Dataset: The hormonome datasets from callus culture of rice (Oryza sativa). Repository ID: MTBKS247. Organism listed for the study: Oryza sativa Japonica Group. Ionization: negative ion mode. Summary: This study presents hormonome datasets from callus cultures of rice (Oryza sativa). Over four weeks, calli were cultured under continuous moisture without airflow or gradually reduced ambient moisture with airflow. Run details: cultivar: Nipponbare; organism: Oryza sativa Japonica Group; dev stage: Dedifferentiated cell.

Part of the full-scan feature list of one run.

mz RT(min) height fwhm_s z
289.122 6.05 5.9e3 4 -
289.187 6.05 3.4e3 2 -
289.051 6.09 2.9e4 6 -
289.075 6.11 3.5e4 4 -
291.091 6.12 1.8e5 9 -
291.008 6.15 1.6e3 4 -
289.166 6.19 1.2e7 4 -
291.181 6.19 5.2e5 4 -
291.172 6.19 2.2e5 4 -
289.149 6.23 1.6e5 6 -
290.988 6.23 2.0e3 2 -
289.121 6.29 4.7e3 3 -
291.164 6.32 1.6e5 4 -
291.063 6.35 1.1e4 7 -
289.113 6.36 3.8e5 5 -
291.117 6.36 5.3e3 4 -
291.136 6.37 8.6e3 6 -
289.076 6.38 5.9e4 6 -
291.181 6.41 3.6e5 4 -
291.145 6.41 4.6e5 7 -
289.143 6.42 2.5e3 3 -
289.139 6.42 2.5e3 3 -
289.121 6.43 7.2e3 5 -
291.091 6.47 1.1e6 5 -
289.166 6.48 2.5e6 16 -
290.988 6.53 1.6e3 3 -
291.035 6.56 4.1e3 5 -
289.104 6.56 1.4e4 5 -
291.160 6.57 1.5e3 3 -
289.051 6.59 1.4e5 5 -
291.047 6.59 9.3e3 8 -
289.084 6.60 6.6e4 5 -
289.179 6.66 1.1e4 17 -
289.061 6.67 2.0e4 5 -
289.075 6.67 1.9e4 6 -
291.181 6.67 4.4e5 4 -
289.130 6.70 1.0e6 4 -
289.039 6.72 9.4e3 7 -
291.063 6.74 1.1e4 5 -
291.008 6.76 1.1e3 3 -
291.083 6.77 2.0e3 3 -
291.127 6.79 4.3e3 5 -
290.988 6.81 1.1e3 2 -
291.117 6.85 5.2e3 4 -
289.112 6.86 3.7e5 5 -
291.096 6.88 4.8e5 4 -
291.072 6.91 5.8e4 5 -
289.083 6.91 2.2e7 5 -
291.089 6.93 3.8e5 4 -
291.055 6.93 5.9e4 5 -
289.039 6.94 4.7e4 3 -
291.145 6.95 3.2e5 5 -
289.149 6.97 3.4e4 8 -
291.181 7.02 4.7e5 5 -
289.166 7.03 2.1e6 7 -
291.136 7.08 8.6e3 15 -
289.113 7.09 7.2e4 7 -
291.063 7.11 6.0e3 16 -
291.162 7.11 1.2e3 3 -
289.092 7.12 6.0e4 7 -
291.099 7.14 9.5e4 5 -
291.091 7.17 1.5e5 6 -
289.076 7.18 1.0e5 5 -
291.055 7.19 7.9e4 5 -
291.145 7.21 3.0e5 6 -
289.051 7.23 7.9e3 4 -
289.166 7.26 5.2e6 5 -
291.171 7.27 9.0e4 4 -
291.099 7.28 1.6e5 5 -
291.012 7.31 2.4e3 5 -
289.093 7.38 5.7e4 6 -
291.072 7.38 2.8e3 10 -
291.127 7.40 2.3e3 4 -
291.045 7.41 1.7e3 8 -
289.050 7.41 3.1e3 3 -
289.130 7.46 3.5e6 5 -
291.145 7.48 6.0e5 4 -
137.036 7.52 3.4e3 2 -
137.049 7.53 5.6e3 4 -
137.061 7.53 5.0e3 4 -
137.052 7.53 4.3e3 4 -
137.044 7.53 2.5e3 5 -
137.097 7.55 1.2e3 6 -
141.092 7.57 1.1e4 8 -
136.991 7.58 2.6e3 8 -
136.999 7.58 1.1e3 9 -
141.050 7.59 2.9e3 5 -
140.986 7.61 2.6e4 7 -
137.061 7.62 4.1e3 10 -
137.004 7.63 1.7e3 19 -
140.986 7.64 2.7e4 2 -
137.028 7.64 1.1e3 3 -
137.020 7.66 4.4e3 3 -
137.036 7.67 3.6e3 17 -
136.991 7.68 3.8e3 4 -
137.098 7.70 1.5e3 13 -
137.029 7.70 9.3e2 11 -
141.031 7.70 4.5e3 12 -
137.044 7.72 2.2e3 8 -
141.050 7.72 5.6e3 4 -
141.038 7.74 1.2e3 4 -
141.067 7.75 4.4e2 3 -
137.072 7.76 7.9e2 5 -
140.986 7.83 3.0e4 10 -
141.075 7.83 1.3e4 5 -
137.024 7.83 1.6e5 32 -
141.017 7.86 3.0e4 24 -
137.036 7.87 2.7e3 7 -
137.061 7.91 3.9e3 10 -
141.050 7.91 2.4e4 3 -
141.056 7.94 2.4e5 4 -
137.029 7.94 6.6e2 3 -
141.056 7.96 2.2e5 4 -
136.974 7.97 1.0e3 5 -
137.036 8.01 3.1e3 10 -
141.050 8.02 4.9e5 6 -
137.061 8.02 8.0e3 7 -
137.030 8.07 5.5e2 3 -
137.024 8.12 1.4e5 37 -
141.046 8.14 5.9e2 3 -
137.044 8.16 1.2e3 4 -
136.999 8.17 1.3e3 3 -
137.061 8.18 3.3e3 8 -
140.986 8.20 2.0e4 7 -
141.019 8.20 1.6e4 15 -
137.061 8.22 2.8e3 7 -
141.038 8.26 2.0e3 6 -
137.097 8.28 2.6e3 6 -
141.092 8.32 1.3e4 16 -
141.019 8.34 1.6e4 5 -
141.056 8.36 4.8e4 4 -
141.056 8.39 5.8e4 4 -
137.004 8.40 9.2e2 4 -
140.986 8.41 2.2e4 13 -
137.044 8.42 1.3e3 11 -
137.061 8.43 3.4e3 3 -
137.036 8.45 2.8e3 23 -
137.050 8.46 9.0e2 8 -
137.061 8.48 2.9e3 4 -
140.983 8.49 8.7e2 5 -
141.002 8.53 1.5e3 12 -
137.097 8.58 1.7e3 13 -
140.994 8.58 6.8e2 4 -
137.061 8.59 5.5e3 10 -
137.044 8.61 1.1e3 6 -
140.986 8.62 2.6e4 5 -
141.038 8.62 5.7e3 5 -
141.092 8.63 1.5e4 7 -
136.991 8.64 2.5e3 9 -
141.031 8.64 3.9e3 42 -
141.019 8.65 1.6e4 20 -
140.986 8.66 3.0e4 3 -
136.999 8.67 1.4e3 9 -
141.017 8.68 2.3e4 9 -
347.135 8.72 6.2e5 5 -
349.142 8.72 4.0e4 6 -
347.099 8.75 7.0e4 4 -
347.118 8.75 1.5e4 5 -
349.151 8.75 7.7e5 5 -
349.115 8.76 9.0e5 6 -
347.207 8.77 4.0e4 15 -
347.227 8.79 2.9e3 3 -
347.190 8.81 9.0e3 10 -
349.187 8.81 2.6e7 4 -
347.089 8.84 8.9e5 5 -
349.097 8.88 3.2e4 6 -
347.172 8.93 1.1e6 5 -
347.154 9.01 1.3e4 10 -
347.099 9.02 1.4e4 8 -
347.190 9.03 3.4e4 5 -
349.187 9.03 4.6e6 5 -
347.155 9.04 1.5e4 4 -
349.163 9.05 1.7e6 4 -
346.995 9.05 8.8e4 48 -
347.007 9.10 1.6e3 3 -
347.135 9.14 5.5e5 5 -
347.162 9.17 2.7e4 5 -
347.109 9.20 5.4e3 6 -
349.094 9.20 1.2e5 4 -
347.117 9.21 8.3e3 4 -
347.190 9.22 2.6e4 5 -
347.145 9.32 1.6e4 4 -
349.133 9.36 1.7e4 6 -
349.105 9.37 6.0e4 5 -
347.080 9.38 2.5e3 10 -
347.126 9.40 3.3e5 5 -
349.177 9.41 1.5e4 6 -
347.171 9.41 6.3e5 5 -
349.187 9.45 1.9e5 5 -
347.135 9.46 5.2e5 6 -
349.115 9.46 6.0e4 5 -
349.141 9.46 4.9e4 6 -
179.014 9.53 1.4e4 4 -
178.978 9.53 9.3e3 4 -
174.078 9.54 8.9e2 4 -
174.122 9.56 8.1e2 3 -
179.083 9.60 1.4e4 6 -
179.088 9.66 2.0e4 5 -
179.119 9.71 2.1e4 5 -
179.091 9.73 2.3e3 5 -
174.056 9.74 6.6e3 11 -
179.056 9.74 5.5e3 20 -
174.078 9.78 1.1e3 14 -
179.002 9.82 1.1e3 5 -
174.085 9.84 1.3e5 9 -
174.122 9.89 6.4e3 5 -
174.097 9.94 1.5e3 5 -
179.014 9.94 1.4e4 45 -
179.108 10.03 2.7e3 6 -
179.119 10.05 1.3e3 6 -
174.078 10.05 7.2e2 2 -
179.035 10.08 1.4e5 8 -
179.048 10.12 9.4e4 6 -
174.020 10.18 2.0e3 36 -
179.002 10.20 7.3e4 5 -
174.068 10.22 3.7e3 4 -
179.119 10.29 4.2e4 5 -
178.978 10.32 1.2e4 53 -
174.096 10.33 2.6e3 7 -
174.078 10.33 9.4e2 10 -
174.049 10.36 1.7e3 6 -
174.122 10.40 4.2e3 6 -
179.056 10.43 6.8e3 62 -
179.072 10.45 3.2e4 9 -
179.046 10.51 1.5e3 4 -
179.088 10.62 4.7e5 5 -
179.096 10.65 2.6e3 2 -
174.085 10.65 4.3e5 5 -
179.066 10.65 7.5e2 2 -
179.002 10.66 9.8e2 7 -
174.056 10.77 3.1e4 8 -
179.108 10.82 2.6e3 10 -
179.014 10.83 9.3e3 9 -
174.077 10.83 1.7e3 4 -
178.978 10.86 1.0e4 9 -
179.083 10.91 1.7e3 17 -
179.119 10.93 1.3e3 7 -
174.041 10.95 2.3e3 26 -
174.078 10.98 9.1e2 3 -
174.049 10.99 1.8e3 14 -
179.071 11.02 3.6e5 8 -
174.110 11.04 2.4e3 5 -
174.122 11.06 1.9e4 5 -
179.014 11.10 1.1e4 29 -
179.082 11.11 2.1e3 11 -
174.077 11.16 2.0e4 6 -
179.071 11.22 3.2e5 6 -
179.082 11.26 3.7e3 6 -
179.087 11.26 9.1e2 4 -
174.122 11.33 2.1e4 11 -
179.035 11.40 7.5e5 6 -
174.077 11.43 1.3e3 4 -
174.020 11.49 1.8e3 23 -
179.056 11.49 5.9e3 27 -
263.056 11.53 3.7e3 2 -
269.103 11.54 6.1e4 5 -
263.112 11.56 6.1e4 5 -
269.249 11.57 1.8e3 7 -
269.088 11.58 4.3e3 18 -
263.077 11.59 3.8e4 5 -
269.006 11.64 1.2e3 2 -
263.177 11.66 1.2e3 2 -
269.114 11.67 1.4e3 6 -
263.124 11.69 1.8e4 4 -
263.059 11.70 6.4e3 5 -
263.068 11.70 2.7e3 8 -
269.114 11.77 7.8e3 6 -
263.056 11.78 3.6e3 4 -
269.249 11.80 1.5e3 7 -
263.164 11.80 1.7e3 2 -
269.129 11.81 8.3e2 3 -
263.150 11.83 3.3e5 5 -
262.993 11.85 8.6e2 3 -
269.151 11.91 4.3e3 8 -
269.249 11.97 1.4e3 2 -
263.125 11.98 7.0e4 6 -
269.140 12.02 5.8e5 6 -
263.069 12.07 2.4e3 16 -
269.167 12.08 7.8e3 4 -
263.035 12.08 1.9e3 15 -
262.993 12.08 1.4e3 4 -
269.067 12.08 5.7e3 7 -
263.186 12.10 9.8e2 2 -
269.094 12.13 1.6e4 4 -
269.151 12.15 4.9e3 9 -
263.129 12.15 7.7e4 5 -
269.249 12.16 1.3e3 6 -
269.158 12.16 1.2e3 7 -
269.079 12.17 1.4e3 3 -
263.140 12.18 2.8e4 5 -
263.092 12.19 2.2e4 8 -
269.103 12.20 2.0e5 5 -
269.088 12.24 5.3e3 8 -
263.056 12.25 3.7e3 10 -
269.176 12.27 1.1e4 5 -
269.067 12.30 2.0e3 3 -
263.150 12.32 1.1e7 5 -
269.249 12.37 1.1e3 2 -
263.112 12.40 4.1e3 5 -
269.093 12.41 9.5e4 4 -
269.159 12.43 2.4e4 4 -
263.041 12.44 1.4e3 2 -
263.104 12.47 6.1e4 5 -
263.140 12.50 2.5e3 21 -
263.041 12.51 2.3e3 7 -
269.150 12.55 7.1e3 14 -
269.212 12.55 5.8e3 179 -
269.059 12.55 1.7e3 5 -
263.177 12.57 1.4e3 3 -
269.249 12.60 1.1e3 3 -
269.158 12.61 1.5e3 2 -
263.092 12.61 3.8e4 5 -
269.070 12.63 4.6e3 5 -
269.140 12.66 2.5e5 5 -
263.069 12.68 8.2e3 5 -
263.041 12.68 1.6e3 3 -
269.059 12.69 2.0e3 5 -
269.249 12.72 1.1e3 2 -
269.159 12.75 2.5e3 6 -
262.993 12.76 1.1e3 2 -
269.151 12.78 2.2e4 5 -
263.150 12.80 1.6e5 5 -
269.123 12.84 1.1e4 8 -
269.096 12.84 1.8e3 5 -
269.249 12.84 1.5e3 4 -
263.129 12.88 3.8e4 5 -
263.139 12.89 5.4e3 5 -
269.005 12.90 1.1e3 4 -
263.104 12.90 1.2e4 11 -
263.177 12.90 6.9e3 7 -
269.176 12.92 6.5e4 4 -
269.060 12.95 2.0e4 4 -
263.077 12.95 1.5e5 4 -
269.130 12.96 2.9e3 3 -
263.150 12.99 1.3e5 5 -
269.140 13.01 5.2e5 5 -
263.165 13.02 1.1e3 3 -
269.166 13.08 8.7e5 4 -
263.076 13.08 1.8e5 6 -
263.085 13.09 4.3e4 5 -
269.176 13.11 7.8e4 6 -
263.129 13.13 9.3e4 5 -
269.096 13.14 3.3e3 5 -
269.140 13.19 3.2e5 8 -
263.025 13.20 2.9e3 5 -
263.056 13.22 3.9e3 8 -
263.069 13.23 2.0e3 8 -
269.248 13.24 1.2e3 4 -
268.999 13.29 5.7e4 6 -
263.140 13.31 6.7e3 14 -
263.177 13.33 3.5e3 12 -
263.085 13.33 1.7e3 3 -
269.123 13.37 2.7e4 6 -
269.176 13.38 4.7e4 5 -
263.041 13.40 1.8e3 23 -
263.069 13.41 3.4e3 8 -
269.167 13.42 1.3e3 4 -
263.085 13.44 4.5e3 5 -
262.993 13.47 7.5e2 2 -
269.155 13.47 7.3e2 2 -
269.167 13.49 1.3e3 5 -
269.151 13.51 3.1e3 6 -
268.999 13.55 2.3e4 6 -
263.113 13.56 6.1e3 8 -
263.077 13.57 2.5e4 5 -
269.068 13.59 1.9e3 2 -
263.177 13.66 5.6e3 5 -
269.176 13.66 4.7e4 5 -
263.069 13.68 3.8e3 5 -
262.988 13.72 1.0e4 5 -
269.006 13.74 1.2e3 2 -
269.103 13.77 1.2e6 5 -
263.096 13.78 6.0e4 5 -
263.041 13.82 2.0e3 6 -
263.177 13.84 1.3e3 3 -
269.082 13.86 4.3e3 5 -
263.094 13.88 1.3e4 4 -
269.068 13.91 1.9e3 9 -
263.077 13.92 1.4e4 7 -
263.176 13.95 1.2e3 3 -
269.123 13.96 7.1e3 6 -
269.159 13.96 3.2e3 5 -
269.067 13.98 1.6e3 4 -
263.150 13.98 2.5e5 5 -
263.096 13.98 4.4e4 4 -
269.059 13.99 2.8e3 4 -
269.006 13.99 1.4e3 3 -
269.115 14.00 3.2e3 7 -
263.104 14.07 8.1e3 6 -
269.249 14.08 1.7e3 4 -
262.993 14.08 1.3e3 4 -
268.999 14.10 9.5e3 5 -
263.177 14.11 1.6e3 7 -
263.087 14.15 6.0e3 3 -
263.177 14.21 1.1e3 2 -
263.140 14.22 2.0e3 7 -
269.249 14.22 1.4e3 3 -
263.041 14.23 1.6e3 11 -
263.056 14.24 1.8e3 8 -
269.103 14.25 6.3e5 5 -
